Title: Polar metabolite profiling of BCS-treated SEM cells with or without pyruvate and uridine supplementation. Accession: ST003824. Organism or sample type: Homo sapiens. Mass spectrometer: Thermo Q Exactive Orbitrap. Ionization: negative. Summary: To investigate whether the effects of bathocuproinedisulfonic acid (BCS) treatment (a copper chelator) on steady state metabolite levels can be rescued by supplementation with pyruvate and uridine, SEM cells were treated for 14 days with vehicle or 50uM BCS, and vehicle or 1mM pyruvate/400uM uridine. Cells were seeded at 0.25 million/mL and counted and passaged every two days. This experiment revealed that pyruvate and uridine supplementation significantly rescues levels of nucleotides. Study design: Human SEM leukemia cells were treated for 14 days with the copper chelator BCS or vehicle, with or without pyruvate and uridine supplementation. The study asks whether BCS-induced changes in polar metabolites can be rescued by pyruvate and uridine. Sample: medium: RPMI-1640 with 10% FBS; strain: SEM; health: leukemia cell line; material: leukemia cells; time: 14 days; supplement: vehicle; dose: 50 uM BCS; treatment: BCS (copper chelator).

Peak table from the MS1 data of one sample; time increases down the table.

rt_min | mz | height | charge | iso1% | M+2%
7.62 | 170.993 | 1.2e5 | - | - | -
7.62 | 423.070 | 7.5e4 | - | - | -
7.62 | 93.001 | 6.6e4 | - | - | -
7.62 | 74.025 | 6.3e4 | - | - | -
7.62 | 212.075 | 6.1e4 | - | - | -
7.64 | 138.986 | 8.4e5 | - | - | -
7.64 | 229.986 | 4.8e5 | - | - | -
7.64 | 586.992 | 3.3e5 | 1 | 22 | -
7.64 | 274.000 | 2.9e5 | - | - | -
7.64 | 625.951 | 2.5e5 | 1 | 18 | -
7.64 | 276.987 | 2.4e5 | - | - | -
7.64 | 416.946 | 2.1e5 | 1 | 18 | -
7.64 | 584.976 | 1.8e5 | - | - | -
7.64 | 273.976 | 1.2e5 | - | - | -
7.64 | 303.975 | 1.1e5 | - | - | -
7.64 | 275.979 | 1.0e5 | - | - | -
7.64 | 291.008 | 9.8e4 | 1 | 22 | -
7.64 | 118.014 | 8.2e4 | - | - | -
7.64 | 153.990 | 6.6e4 | - | - | -
7.64 | 407.027 | 6.1e4 | - | - | -
7.64 | 608.974 | 6.0e4 | - | - | -
7.66 | 426.937 | 4.1e5 | 1 | 21 | 13
7.66 | 260.992 | 3.4e5 | - | - | -
7.66 | 350.976 | 2.5e5 | - | - | -
7.66 | 427.053 | 1.8e5 | - | - | -
7.66 | 321.985 | 9.4e4 | - | - | -
7.66 | 261.980 | 8.5e4 | - | - | -
7.67 | 784.154 | 2.4e5 | 1 | 26 | -
7.67 | 100.986 | 6.0e4 | - | - | -
7.69 | 99.009 | 1.1e6 | - | - | -
7.69 | 87.009 | 1.0e6 | - | - | -
7.69 | 135.030 | 1.0e6 | 1 | 5 | -
7.69 | 146.025 | 7.6e4 | - | - | -
7.69 | 127.040 | 7.2e4 | - | - | -
7.69 | 183.103 | 6.8e4 | - | - | -
7.69 | 191.010 | 6.2e4 | - | - | -
7.72 | 111.009 | 1.2e6 | - | - | -
7.72 | 166.054 | 3.4e5 | - | - | -
7.72 | 95.980 | 1.6e5 | - | - | -
7.72 | 135.971 | 1.0e5 | - | - | -
7.72 | 169.087 | 8.5e4 | - | - | -
7.72 | 235.170 | 7.5e4 | - | - | -
7.72 | 177.092 | 6.6e4 | - | - | -
7.72 | 166.040 | 6.5e4 | - | - | -
7.72 | 163.113 | 6.1e4 | - | - | -
7.74 | 330.047 | 1.0e5 | - | - | -
7.74 | 75.009 | 8.9e5 | - | - | -
7.74 | 401.057 | 4.0e5 | - | - | -
7.74 | 76.970 | 2.7e5 | - | - | -
7.74 | 426.937 | 2.6e5 | - | - | -
7.74 | 229.986 | 2.0e5 | - | - | -
7.74 | 193.072 | 1.4e5 | - | - | -
7.74 | 204.088 | 1.3e5 | - | - | -
7.74 | 197.996 | 1.3e5 | - | - | -
7.74 | 143.035 | 8.8e4 | - | - | -
7.74 | 127.076 | 8.5e4 | - | - | -
7.74 | 81.046 | 6.8e4 | - | - | -
7.77 | 220.179 | 3.0e5 | - | - | -
7.77 | 110.025 | 2.7e5 | - | - | -
7.77 | 371.066 | 1.1e5 | - | - | -
7.77 | 149.009 | 6.9e4 | - | - | -
7.77 | 313.004 | 6.6e4 | - | - | -
7.77 | 346.041 | 6.3e4 | - | - | -
7.77 | 113.061 | 6.2e4 | - | - | -
7.79 | 350.975 | 5.7e5 | - | - | -
7.79 | 260.993 | 5.7e5 | - | - | -
7.79 | 274.000 | 4.6e5 | 1 | 14 | 10
7.79 | 122.991 | 4.5e5 | - | - | -
7.79 | 275.013 | 4.4e5 | 1 | 14 | -
7.79 | 362.992 | 3.5e5 | 1 | 16 | -
7.79 | 276.987 | 3.4e5 | - | - | -
7.79 | 275.979 | 3.3e5 | - | - | -
7.79 | 273.976 | 3.2e5 | - | - | -
7.79 | 303.974 | 2.8e5 | - | - | -
7.79 | 586.992 | 2.6e5 | 1 | 27 | 12
7.79 | 228.012 | 2.2e5 | - | - | -
7.79 | 321.985 | 2.0e5 | - | - | -
7.79 | 625.951 | 1.8e5 | - | - | -
7.79 | 416.947 | 1.7e5 | - | - | -
7.79 | 426.070 | 1.6e5 | - | - | -
7.79 | 364.052 | 1.5e5 | - | - | -
7.79 | 395.173 | 1.4e5 | - | - | -
7.79 | 277.995 | 1.2e5 | - | - | -
7.79 | 168.984 | 1.2e5 | - | - | -
7.79 | 172.958 | 1.1e5 | - | - | -
7.79 | 78.918 | 7.7e4 | - | - | -
7.79 | 245.015 | 6.0e4 | - | - | -
7.82 | 323.062 | 2.7e5 | 1 | 16 | -
7.82 | 98.025 | 1.4e5 | - | - | -
7.82 | 390.982 | 1.1e5 | - | - | -
7.82 | 342.044 | 8.8e4 | - | - | -
7.85 | 111.009 | 1.2e6 | - | - | -
7.85 | 270.945 | 1.2e6 | 1 | 7 | 101
7.85 | 87.009 | 1.1e6 | - | - | -
7.85 | 80.965 | 6.7e5 | - | - | -
7.85 | 382.063 | 2.9e5 | - | - | -
7.85 | 403.061 | 1.7e5 | - | - | -
7.85 | 80.917 | 1.5e5 | - | - | -
7.85 | 205.160 | 1.0e5 | - | - | -
7.85 | 210.033 | 1.0e5 | - | - | -
7.85 | 88.988 | 9.6e4 | - | - | -
7.85 | 397.079 | 9.3e4 | - | - | -
7.85 | 386.034 | 8.9e4 | - | - | -
7.85 | 325.998 | 8.0e4 | - | - | -
7.85 | 389.052 | 6.1e4 | - | - | -
7.85 | 399.041 | 6.0e4 | - | - | -
7.85 | 154.087 | 5.9e4 | - | - | -
7.85 | 187.061 | 5.9e4 | - | - | -
7.86 | 404.044 | 1.0e5 | - | - | -
7.87 | 408.060 | 3.5e5 | - | - | -
7.87 | 78.919 | 1.4e5 | - | - | -
7.87 | 151.997 | 7.6e4 | - | - | -
7.87 | 93.001 | 6.6e4 | - | - | -
7.89 | 243.051 | 1.1e5 | - | - | -
7.89 | 578.930 | 8.4e4 | 1 | 32 | -
7.89 | 305.051 | 6.9e4 | - | - | -
7.90 | 229.986 | 3.0e5 | - | - | -
7.90 | 151.040 | 2.4e5 | - | - | -
7.90 | 586.993 | 1.9e5 | 1 | 25 | -
7.90 | 260.992 | 1.8e5 | 1 | 19 | -
7.90 | 350.976 | 1.6e5 | - | - | -
7.90 | 201.040 | 1.5e5 | - | - | -
7.90 | 625.951 | 1.4e5 | 1 | 21 | -
7.90 | 416.946 | 1.4e5 | - | - | -
7.90 | 163.061 | 1.1e5 | - | - | -
7.90 | 276.987 | 9.8e4 | - | - | -
7.90 | 92.021 | 9.0e4 | - | - | -
7.90 | 584.976 | 8.7e4 | 1 | 39 | -
7.90 | 505.064 | 7.7e4 | - | - | -
7.90 | 321.985 | 7.4e4 | - | - | -
7.90 | 398.958 | 7.3e4 | - | - | -
7.90 | 199.097 | 7.1e4 | - | - | -
7.90 | 402.060 | 7.0e4 | - | - | -
7.90 | 183.012 | 6.9e4 | - | - | -
7.90 | 130.998 | 6.4e4 | - | - | -
7.90 | 185.969 | 6.1e4 | - | - | -
7.90 | 90.028 | 5.9e4 | - | - | -
7.92 | 71.014 | 2.8e5 | - | - | -
7.92 | 379.069 | 2.1e5 | - | - | -
7.92 | 74.991 | 1.5e5 | - | - | -
7.92 | 159.066 | 9.4e4 | - | - | -
7.92 | 419.988 | 8.9e4 | - | - | -
7.92 | 297.882 | 7.7e4 | - | - | -
7.92 | 331.048 | 7.5e4 | - | - | -
7.92 | 152.035 | 7.1e4 | - | - | -
7.92 | 261.149 | 6.8e4 | - | - | -
7.94 | 422.003 | 1.2e5 | - | - | -
7.95 | 381.031 | 2.7e5 | - | - | -
7.95 | 96.977 | 1.1e5 | - | - | -
7.95 | 185.118 | 7.4e4 | - | - | -
7.95 | 146.025 | 6.3e4 | - | - | -
7.97 | 96.970 | 6.9e5 | - | - | -
7.97 | 350.078 | 6.0e4 | - | - | -
8.00 | 380.064 | 4.5e5 | - | - | -
8.00 | 351.074 | 1.8e5 | 1 | 8 | -
8.00 | 247.994 | 1.4e5 | - | - | -
8.00 | 477.069 | 1.2e5 | - | - | -
8.00 | 207.014 | 6.7e4 | - | - | -
8.02 | 433.080 | 7.0e4 | - | - | -
8.02 | 341.975 | 1.8e5 | - | - | -
8.02 | 179.056 | 1.6e5 | - | - | -
8.02 | 377.053 | 1.2e5 | - | - | -
8.02 | 163.017 | 1.1e5 | - | - | -
8.02 | 419.068 | 1.1e5 | - | - | -
8.02 | 185.112 | 1.0e5 | - | - | -
8.02 | 344.977 | 7.5e4 | - | - | -
8.02 | 327.047 | 6.9e4 | - | - | -
8.05 | 362.040 | 7.3e5 | - | - | -
8.05 | 160.991 | 6.7e5 | - | - | -
8.05 | 287.052 | 6.3e5 | 1 | 12 | 8
8.05 | 378.049 | 3.8e5 | - | - | -
8.05 | 111.020 | 2.2e5 | - | - | -
8.05 | 379.032 | 1.1e5 | - | - | -
8.05 | 295.885 | 9.3e4 | - | - | -
8.05 | 200.020 | 7.9e4 | - | - | -
8.05 | 395.064 | 7.6e4 | - | - | -
8.07 | 335.001 | 7.5e4 | - | - | -
8.07 | 349.014 | 4.7e5 | - | - | -
8.07 | 353.008 | 3.2e5 | - | - | -
8.07 | 361.057 | 1.1e5 | - | - | -
8.07 | 172.025 | 1.1e5 | - | - | -
8.07 | 157.037 | 8.6e4 | - | - | -
8.07 | 459.025 | 8.0e4 | - | - | -
8.07 | 381.067 | 7.9e4 | - | - | -
8.09 | 380.051 | 4.5e5 | - | - | -
8.10 | 98.967 | 9.5e5 | - | - | -
8.10 | 197.808 | 4.1e5 | - | - | -
8.10 | 362.053 | 3.5e5 | - | - | -
8.10 | 305.024 | 2.2e5 | 1 | 11 | -
8.10 | 396.970 | 1.8e5 | - | - | -
8.10 | 393.049 | 1.3e5 | - | - | -
8.10 | 229.986 | 1.1e5 | - | - | -
8.10 | 276.987 | 9.7e4 | - | - | -
8.10 | 130.981 | 7.7e4 | - | - | -
8.10 | 257.041 | 7.5e4 | - | - | -
8.10 | 397.008 | 6.4e4 | - | - | -
8.10 | 262.018 | 6.3e4 | - | - | -
8.12 | 266.998 | 1.7e5 | - | - | -
8.12 | 350.017 | 8.5e4 | - | - | -
8.12 | 291.053 | 3.9e5 | - | - | -
